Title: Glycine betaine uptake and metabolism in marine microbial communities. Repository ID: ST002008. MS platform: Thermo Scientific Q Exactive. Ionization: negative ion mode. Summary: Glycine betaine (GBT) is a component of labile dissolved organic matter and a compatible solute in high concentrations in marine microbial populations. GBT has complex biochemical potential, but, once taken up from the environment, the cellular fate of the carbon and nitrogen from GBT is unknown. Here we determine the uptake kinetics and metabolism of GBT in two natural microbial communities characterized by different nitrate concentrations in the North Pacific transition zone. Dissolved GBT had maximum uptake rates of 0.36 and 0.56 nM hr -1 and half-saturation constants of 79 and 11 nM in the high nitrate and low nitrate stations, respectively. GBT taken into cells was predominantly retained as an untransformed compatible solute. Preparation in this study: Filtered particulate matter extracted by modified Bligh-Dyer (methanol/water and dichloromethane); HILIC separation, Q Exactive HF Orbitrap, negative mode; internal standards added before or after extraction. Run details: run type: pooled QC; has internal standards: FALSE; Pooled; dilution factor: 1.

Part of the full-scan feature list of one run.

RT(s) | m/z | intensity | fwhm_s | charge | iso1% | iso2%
724 | 92.0243 | 8.6e5 | 4 | - | - | -
724 | 148.0508 | 8.6e5 | 4 | - | - | -
724 | 163.0618 | 8.4e5 | 4 | - | - | -
724 | 136.0507 | 7.8e5 | 4 | - | - | -
724 | 120.0557 | 7.7e5 | 4 | - | - | -
724 | 150.0665 | 7.0e5 | 5 | - | - | -
724 | 130.0401 | 6.9e5 | 5 | - | - | -
727 | 60.9831 | 1.4e6 | 15 | - | - | -
730 | 61.0006 | 1.3e6 | 33 | - | - | -
730 | 60.9827 | 8.3e5 | 7 | - | - | -
733 | 317.0552 | 5.4e6 | 10 | 1 | 11 | 6
734 | 83.0239 | 1.7e6 | 6 | - | - | -
734 | 65.0134 | 1.2e6 | 4 | - | - | -
734 | 145.0511 | 1.1e6 | 5 | - | - | -
734 | 91.0291 | 1.1e6 | 5 | - | - | -
734 | 68.0130 | 8.3e5 | 7 | - | - | -
734 | 136.0507 | 8.1e5 | 5 | - | - | -
735 | 146.0450 | 3.8e6 | 12 | 1 | 6 | -
744 | 132.0558 | 1.3e6 | 14 | - | - | -
747 | 214.0706 | 1.4e6 | 701 | - | - | -
748 | 60.8696 | 8.8e5 | 10 | - | - | -
749 | 60.9825 | 9.3e5 | 6 | - | - | -
755 | 121.0434 | 4.5e6 | 10 | 1 | 5 | -
755 | 117.0183 | 1.5e6 | 12 | - | - | -
755 | 61.0015 | 9.7e5 | 7 | - | - | -
757 | 61.0006 | 1.4e6 | 38 | - | - | -
763 | 109.0397 | 1.3e6 | 4 | - | - | -
763 | 91.0291 | 7.4e5 | 6 | - | - | -
763 | 83.0239 | 1.7e6 | 5 | - | - | -
763 | 60.9830 | 1.4e6 | 16 | - | - | -
763 | 145.0511 | 9.0e5 | 6 | - | - | -
764 | 353.1498 | 3.2e6 | 12 | - | - | -
768 | 60.8697 | 8.3e5 | 9 | - | - | -
768 | 145.0511 | 7.3e5 | 7 | - | - | -
771 | 60.9958 | 7.0e6 | 86 | - | - | -
776 | 106.0400 | 4.8e6 | 10 | - | - | -
776 | 83.0240 | 1.5e6 | 8 | - | - | -
776 | 145.0511 | 9.3e5 | 10 | - | - | -
779 | 121.0285 | 7.1e5 | 12 | - | - | -
780 | 165.0187 | 2.7e6 | 11 | 1 | 9 | -
782 | 131.0354 | 7.3e5 | 10 | - | - | -
784 | 60.8697 | 7.1e5 | 15 | - | - | -
785 | 90.9702 | 1.8e6 | 134 | - | - | -
785 | 60.9831 | 1.4e6 | 17 | - | - | -
788 | 61.0006 | 1.4e6 | 28 | - | - | -
789 | 133.0133 | 1.2e6 | 15 | - | - | -
791 | 106.0400 | 5.6e6 | 12 | - | - | -
791 | 109.0397 | 1.7e6 | 12 | - | - | -
791 | 145.0511 | 9.4e5 | 12 | - | - | -
792 | 91.0291 | 8.1e5 | 27 | - | - | -
794 | 60.8697 | 7.6e5 | 9 | - | - | -
796 | 83.0239 | 1.6e6 | 10 | - | - | -
796 | 65.0134 | 7.5e5 | 9 | - | - | -
798 | 107.0352 | 2.0e6 | 11 | - | - | -
799 | 60.9831 | 1.2e6 | 9 | - | - | -
799 | 132.0558 | 1.2e6 | 12 | - | - | -
803 | 60.9831 | 1.6e6 | 9 | - | - | -
810 | 61.0006 | 1.4e6 | 25 | - | - | -
812 | 74.9927 | 1.1e6 | 247 | - | - | -
813 | 60.9830 | 1.5e6 | 13 | - | - | -
826 | 107.0353 | 1.9e6 | 10 | - | - | -
826 | 145.0511 | 8.8e5 | 4 | - | - | -
831 | 61.0008 | 1.4e6 | 12 | - | - | -
836 | 60.8697 | 7.6e5 | 17 | - | - | -
840 | 98.9546 | 7.1e5 | 4 | - | - | -
841 | 140.9765 | 6.8e6 | 5 | - | - | -
841 | 95.9831 | 3.9e6 | 4 | - | - | -
841 | 60.8697 | 8.2e5 | 8 | - | - | -
844 | 97.9583 | 3.2e6 | 3 | - | - | -
845 | 60.0080 | 1.7e6 | 206 | - | - | -
845 | 61.0169 | 9.6e5 | 7 | - | - | -
845 | 131.0353 | 8.3e5 | 11 | - | - | -
845 | 121.0510 | 7.3e5 | 9 | - | - | -
846 | 60.9831 | 1.6e6 | 21 | - | - | -
846 | 96.9411 | 1.3e6 | 16 | - | - | -
846 | 152.9168 | 1.0e6 | 23 | - | - | -
847 | 216.9092 | 3.6e6 | 20 | - | - | -
847 | 195.9266 | 2.5e6 | 15 | - | - | -
848 | 96.9589 | 8.0e8 | 16 | 1 | 0 | 5
848 | 194.9271 | 1.5e8 | 17 | 1 | 0 | 9
848 | 106.0400 | 5.6e6 | 7 | 1 | 6 | -
848 | 79.9562 | 3.1e6 | 15 | - | - | -
848 | 107.0353 | 2.4e6 | 8 | - | - | -
848 | 109.0396 | 1.7e6 | 6 | - | - | -
848 | 176.9163 | 1.5e6 | 15 | - | - | -
848 | 83.0239 | 1.3e6 | 5 | - | - | -
848 | 145.0511 | 1.2e6 | 4 | - | - | -
848 | 176.9969 | 8.1e5 | 5 | - | - | -
848 | 91.0291 | 7.2e5 | 9 | - | - | -
848 | 292.8954 | 7.0e5 | 13 | - | - | -
849 | 97.9583 | 6.3e6 | 15 | - | - | -
850 | 314.8648 | 1.8e6 | 16 | 1 | 16 | 26
851 | 61.0004 | 1.6e6 | 16 | - | - | -
851 | 330.8424 | 1.5e6 | 15 | - | - | -
851 | 96.9764 | 1.4e6 | 12 | - | - | -
851 | 96.7141 | 8.1e5 | 11 | - | - | -
851 | 60.8697 | 7.3e5 | 10 | - | - | -
851 | 97.2048 | 7.1e5 | 16 | - | - | -
853 | 60.9919 | 7.3e8 | 700 | 1 | 0 | 1
853 | 216.8968 | 7.9e5 | 20 | - | - | -
854 | 61.9952 | 1.1e7 | 700 | - | - | -
857 | 60.9880 | 7.6e6 | 172 | - | - | -
857 | 60.9830 | 1.5e6 | 8 | - | - | -
857 | 136.9392 | 9.8e5 | 26 | - | - | -
859 | 107.0353 | 1.3e6 | 6 | - | - | -
860 | 60.9958 | 7.2e6 | 73 | - | - | -
860 | 88.9869 | 2.3e6 | 18 | - | - | -
861 | 118.9410 | 1.5e6 | 29 | - | - | -
866 | 60.8696 | 8.5e5 | 8 | - | - | -
871 | 106.0400 | 4.2e6 | 7 | - | - | -
871 | 107.0353 | 1.5e6 | 7 | - | - | -
871 | 83.0239 | 1.2e6 | 5 | - | - | -
871 | 132.0558 | 8.3e5 | 8 | - | - | -
872 | 60.8697 | 6.9e5 | 7 | - | - | -
875 | 60.9824 | 9.8e5 | 8 | - | - | -
876 | 60.9879 | 6.1e6 | 28 | - | - | -
880 | 61.0011 | 1.0e6 | 4 | - | - | -
881 | 106.0400 | 2.0e6 | 6 | - | - | -
881 | 60.9831 | 1.2e6 | 10 | - | - | -
888 | 60.8697 | 7.6e5 | 12 | - | - | -
892 | 60.9831 | 1.2e6 | 8 | - | - | -
894 | 90.9702 | 1.7e6 | 58 | - | - | -
896 | 60.9831 | 1.4e6 | 17 | - | - | -
902 | 60.9958 | 6.1e6 | 32 | - | - | -
903 | 61.0007 | 1.2e6 | 10 | - | - | -
909 | 60.8697 | 8.0e5 | 10 | - | - | -
910 | 61.1145 | 8.1e5 | 50 | - | - | -
911 | 61.0011 | 1.4e6 | 7 | - | - | -
914 | 106.0400 | 6.9e6 | 13 | 1 | 7 | -
914 | 107.0352 | 2.7e6 | 12 | - | - | -
914 | 83.0239 | 2.0e6 | 8 | - | - | -
914 | 109.0397 | 2.0e6 | 9 | - | - | -
914 | 132.0558 | 1.5e6 | 13 | - | - | -
914 | 145.0511 | 1.3e6 | 9 | - | - | -
914 | 91.0291 | 1.0e6 | 13 | - | - | -
914 | 136.0507 | 8.0e5 | 9 | - | - | -
914 | 68.0130 | 7.4e5 | 5 | - | - | -
914 | 65.0134 | 7.0e5 | 6 | - | - | -
914 | 122.0350 | 7.0e5 | 8 | - | - | -
922 | 61.0004 | 1.4e6 | 31 | - | - | -
924 | 60.8696 | 7.7e5 | 8 | - | - | -
925 | 60.9833 | 1.3e6 | 16 | - | - | -
934 | 90.9702 | 1.8e6 | 22 | - | - | -
934 | 60.9830 | 9.2e5 | 4 | - | - | -
937 | 60.8696 | 7.0e5 | 11 | - | - | -
944 | 90.9702 | 1.7e6 | 22 | - | - | -
944 | 116.9275 | 1.4e6 | 15 | - | - | -
955 | 60.9830 | 1.3e6 | 10 | - | - | -
958 | 209.0089 | 9.7e5 | 11 | - | - | -
962 | 60.8697 | 7.9e5 | 14 | - | - | -
965 | 90.9702 | 1.8e6 | 5 | - | - | -
969 | 60.9823 | 1.2e6 | 6 | - | - | -
969 | 60.8697 | 8.0e5 | 8 | - | - | -
972 | 60.9831 | 1.3e6 | 8 | - | - | -
977 | 61.0009 | 1.2e6 | 7 | - | - | -
978 | 60.9830 | 1.2e6 | 12 | - | - | -
981 | 60.8696 | 7.3e5 | 9 | - | - | -
986 | 60.0080 | 1.6e6 | 99 | - | - | -
987 | 60.9830 | 1.3e6 | 27 | - | - | -
989 | 107.0352 | 2.1e6 | 6 | - | - | -
989 | 61.1145 | 8.2e5 | 17 | - | - | -
989 | 60.8696 | 8.1e5 | 8 | - | - | -
996 | 60.9879 | 6.7e6 | 103 | - | - | -
997 | 65.0134 | 8.1e5 | 7 | - | - | -
998 | 61.0008 | 1.3e6 | 4 | - | - | -
998 | 60.9836 | 1.1e6 | 12 | - | - | -
1003 | 61.0007 | 1.4e6 | 9 | - | - | -
1010 | 90.9702 | 1.9e6 | 51 | - | - | -
1010 | 60.9829 | 1.3e6 | 8 | - | - | -
1011 | 60.9958 | 7.0e6 | 121 | - | - | -
1014 | 109.0397 | 1.4e6 | 7 | - | - | -
1014 | 91.0291 | 7.8e5 | 7 | - | - | -
1014 | 145.0512 | 7.6e5 | 5 | - | - | -
1018 | 60.9879 | 6.9e6 | 58 | - | - | -
1018 | 61.0009 | 1.5e6 | 7 | - | - | -
1022 | 60.9831 | 1.5e6 | 9 | - | - | -
1023 | 106.0400 | 4.6e6 | 8 | - | - | -
1023 | 107.0352 | 2.0e6 | 8 | - | - | -
1023 | 145.0511 | 8.1e5 | 5 | - | - | -
1031 | 106.0400 | 5.2e6 | 4 | - | - | -
1031 | 109.0397 | 1.7e6 | 4 | - | - | -
1031 | 83.0239 | 1.5e6 | 4 | - | - | -
1032 | 60.9830 | 1.3e6 | 5 | - | - | -
1041 | 106.0400 | 5.4e6 | 4 | - | - | -
1041 | 60.9831 | 1.5e6 | 8 | - | - | -
1041 | 74.9927 | 1.1e6 | 415 | - | - | -
1043 | 60.8696 | 7.3e5 | 10 | - | - | -
1047 | 106.0400 | 4.9e6 | 6 | - | - | -
1047 | 107.0352 | 2.0e6 | 7 | - | - | -
1047 | 109.0397 | 1.6e6 | 5 | - | - | -
1047 | 83.0239 | 1.6e6 | 6 | - | - | -
1047 | 145.0511 | 9.2e5 | 5 | - | - | -
1047 | 91.0290 | 8.3e5 | 6 | - | - | -
1047 | 65.0134 | 7.0e5 | 4 | - | - | -
1049 | 60.8697 | 7.1e5 | 5 | - | - | -
1058 | 106.0400 | 7.4e6 | 20 | 1 | 6 | -
1058 | 107.0353 | 2.7e6 | 17 | - | - | -
1058 | 109.0397 | 2.3e6 | 19 | - | - | -
1058 | 83.0240 | 2.1e6 | 9 | - | - | -
1058 | 132.0558 | 1.6e6 | 20 | - | - | -
